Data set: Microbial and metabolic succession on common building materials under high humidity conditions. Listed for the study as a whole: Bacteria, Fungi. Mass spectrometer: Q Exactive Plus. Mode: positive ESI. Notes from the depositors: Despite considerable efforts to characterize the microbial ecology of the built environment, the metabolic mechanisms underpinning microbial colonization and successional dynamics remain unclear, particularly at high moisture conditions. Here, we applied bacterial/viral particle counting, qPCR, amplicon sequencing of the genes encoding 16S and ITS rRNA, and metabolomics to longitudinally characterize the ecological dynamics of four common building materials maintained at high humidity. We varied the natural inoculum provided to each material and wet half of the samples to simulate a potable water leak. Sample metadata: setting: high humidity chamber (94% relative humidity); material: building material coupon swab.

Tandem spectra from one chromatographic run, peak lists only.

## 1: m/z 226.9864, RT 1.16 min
> 84.960;57
> 98.976;33
> 105.034;92
> 116.986;19
> 131.019;42
> 143.959;10
> 145.017;24
> 145.034;17
> 149.029;9
> 163.028;26
> 181.035;23
> 185.048;16
> 185.065;19
> 187.081;71
> 190.943;44
> 203.040;10
> 203.076;10
> 204.051;39
> 205.091;58
> 208.954;100
> 209.029;68
> 209.066;18

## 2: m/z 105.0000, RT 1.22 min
> 56.965;3
> 68.983;100
> 69.983;7
> 86.993;90
> 87.994;6
> 105.003;25

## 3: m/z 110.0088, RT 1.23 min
> 56.966;100
> 64.050;6
> 68.983;6
> 70.013;26
> 79.018;69
> 88.023;36
> 100.024;6

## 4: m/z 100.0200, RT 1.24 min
> 56.965;100
> 61.008;3
> 70.013;19
> 79.018;48
> 82.014;18
> 88.023;21

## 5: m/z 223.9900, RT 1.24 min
> 149.023;100
> 150.026;12
> 177.055;10
> 200.077;2
> 204.967;3

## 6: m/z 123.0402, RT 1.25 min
> 68.983;54
> 69.983;5
> 79.018;3
> 82.014;5
> 86.993;100
> 87.994;9
> 100.024;4
> 105.003;38
> 106.004;3

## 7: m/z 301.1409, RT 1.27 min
> 84.960;42
> 186.923;11
> 188.956;10
> 190.987;10
> 198.940;11
> 204.933;9
> 214.917;77
> 214.972;14
> 216.951;40
> 218.911;30
> 218.985;23
> 231.021;28
> 232.022;26
> 232.927;65
> 232.982;14
> 233.019;14
> 236.921;37
> 249.032;10
> 250.033;10
> 251.029;13
> 254.932;10
> 301.139;100

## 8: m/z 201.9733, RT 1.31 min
> 56.965;4
> 84.960;100
> 85.014;4
> 101.950;5
> 102.971;5
> 103.024;12
> 113.964;4
> 115.007;12
> 128.020;3
> 129.040;11
> 131.055;6
> 133.017;18
> 145.034;4
> 151.027;4
> 156.050;4
> 161.012;82
> 175.046;6
> 175.081;70
> 179.022;27
> 182.980;5
> 185.030;3
> 193.092;11

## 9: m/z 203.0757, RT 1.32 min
> 84.960;29
> 85.014;7
> 98.975;7
> 103.024;12
> 116.986;3
> 129.039;10
> 131.055;6
> 133.017;4
> 145.017;6
> 145.033;4
> 147.050;6
> 149.065;6
> 157.034;2
> 161.011;9
> 163.027;6
> 175.045;5
> 175.081;70
> 176.082;4
> 185.029;5
> 185.065;4
> 193.091;10
> 203.076;100

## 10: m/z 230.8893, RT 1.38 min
> 79.912;5
> 84.960;38
> 100.076;8
> 111.044;6
> 113.963;5
> 115.869;5
> 131.055;6
> 133.017;5
> 147.050;5
> 159.087;28
> 175.045;28
> 177.097;26
> 188.956;8
> 189.045;6
> 190.945;11
> 191.022;8
> 191.060;8
> 203.112;100
> 208.955;30
> 213.061;6
> 213.098;7
> 221.124;21

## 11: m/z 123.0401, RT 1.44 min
> 56.965;7
> 68.983;32
> 69.983;3
> 70.013;6
> 79.018;17
> 81.070;2
> 82.014;2
> 86.993;100
> 87.994;10
> 88.023;6
> 100.025;3
> 105.003;63
> 106.004;6

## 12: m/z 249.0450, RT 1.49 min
> 84.960;5
> 101.009;4
> 118.078;11
> 129.003;100
> 130.005;5
> 141.003;5
> 143.019;73
> 147.013;51
> 153.003;4
> 155.018;27
> 159.014;17
> 161.029;20
> 161.096;33
> 167.019;4
> 171.014;11
> 173.030;12
> 177.024;10
> 189.024;84
> 190.026;5
> 203.039;4
> 221.049;4
> 249.045;26
